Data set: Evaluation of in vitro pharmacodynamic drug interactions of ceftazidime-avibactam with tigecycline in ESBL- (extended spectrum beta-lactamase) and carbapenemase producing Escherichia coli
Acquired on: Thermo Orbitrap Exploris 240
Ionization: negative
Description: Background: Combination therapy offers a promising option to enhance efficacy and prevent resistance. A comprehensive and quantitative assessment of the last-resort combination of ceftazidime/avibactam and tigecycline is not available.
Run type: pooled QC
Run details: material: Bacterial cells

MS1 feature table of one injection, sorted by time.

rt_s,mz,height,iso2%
708,210.932,7.6e4,-
709,117.019,1.5e6,-
709,73.030,7.9e5,-
709,188.057,1.3e5,-
709,60.017,7.6e4,-
710,196.995,7.8e4,-
711,61.018,1.9e6,-
712,73.030,2.1e6,-
712,134.895,6.5e5,-
712,146.966,1.7e6,-
712,155.002,4.9e5,-
712,65.015,1.9e5,-
712,145.051,1.4e5,-
713,174.041,3.7e5,-
713,160.062,9.1e4,-
714,61.018,2.1e6,-
716,146.966,1.6e6,-
716,221.004,1.1e5,-
716,236.978,7.2e4,-
718,99.009,9.5e5,-
719,61.018,2.1e6,-
719,316.966,1.4e5,-
719,300.992,1.7e5,-
719,214.988,8.7e4,-
720,257.028,9.0e5,-
720,171.007,2.5e5,-
720,294.984,1.0e5,-
721,201.997,1.2e6,2
721,216.945,7.2e5,-
721,273.002,2.0e5,-
721,279.010,1.8e5,-
721,199.023,1.7e5,-
721,397.037,8.3e4,-
721,217.945,7.3e4,-
722,146.966,1.4e6,-
722,155.002,5.2e5,-
723,229.012,3.0e5,-
723,401.016,1.8e5,-
724,91.030,7.9e4,-
726,145.014,1.0e6,-
726,116.929,4.7e5,-
726,101.025,4.3e5,-
726,347.040,3.2e5,-
727,628.056,3.9e5,4
727,302.534,3.0e5,-
727,158.939,2.4e5,-
727,644.030,1.3e5,-
727,210.932,9.3e4,-
727,208.935,2.3e5,-
727,313.931,1.3e5,-
728,250.982,1.4e5,-
728,286.912,8.4e4,-
729,278.001,1.2e5,-
730,155.002,5.3e5,-
731,89.025,3.3e5,-
731,131.035,2.2e5,-
732,243.099,3.0e5,-
732,179.038,1.5e5,-
732,116.973,7.7e4,-
733,306.050,3.9e5,-
733,146.966,1.5e6,-
735,196.995,1.0e5,-
736,155.002,5.3e5,-
736,119.947,9.3e4,-
736,247.094,1.8e5,-
737,146.966,1.4e6,-
737,156.991,4.7e5,-
737,410.028,7.3e4,-
738,61.018,2.0e6,-
739,172.958,2.5e5,-
739,106.041,8.7e4,-
741,179.038,1.5e5,-
741,134.865,1.2e5,-
741,788.090,8.0e4,-
741,136.863,7.0e4,-
742,393.542,3.4e5,-
742,129.020,3.1e5,-
742,766.108,2.1e5,8
742,562.048,1.8e5,-
743,83.025,3.6e5,-
743,132.868,2.6e5,-
743,606.074,2.3e5,5
743,401.529,1.0e5,-
743,232.008,9.0e4,-
743,134.866,8.0e4,-
743,394.044,7.8e4,-
743,61.018,2.0e6,-
743,73.030,4.8e5,-
743,383.549,1.3e5,-
743,232.925,7.2e4,-
744,273.121,8.1e5,-
744,255.110,1.5e5,-
744,235.954,1.1e5,-
746,96.970,1.5e6,-
746,129.020,3.2e5,-
746,78.959,2.1e5,-
746,233.078,1.9e6,1
747,272.883,4.5e5,-
747,195.906,3.2e5,-
747,246.955,1.1e5,-
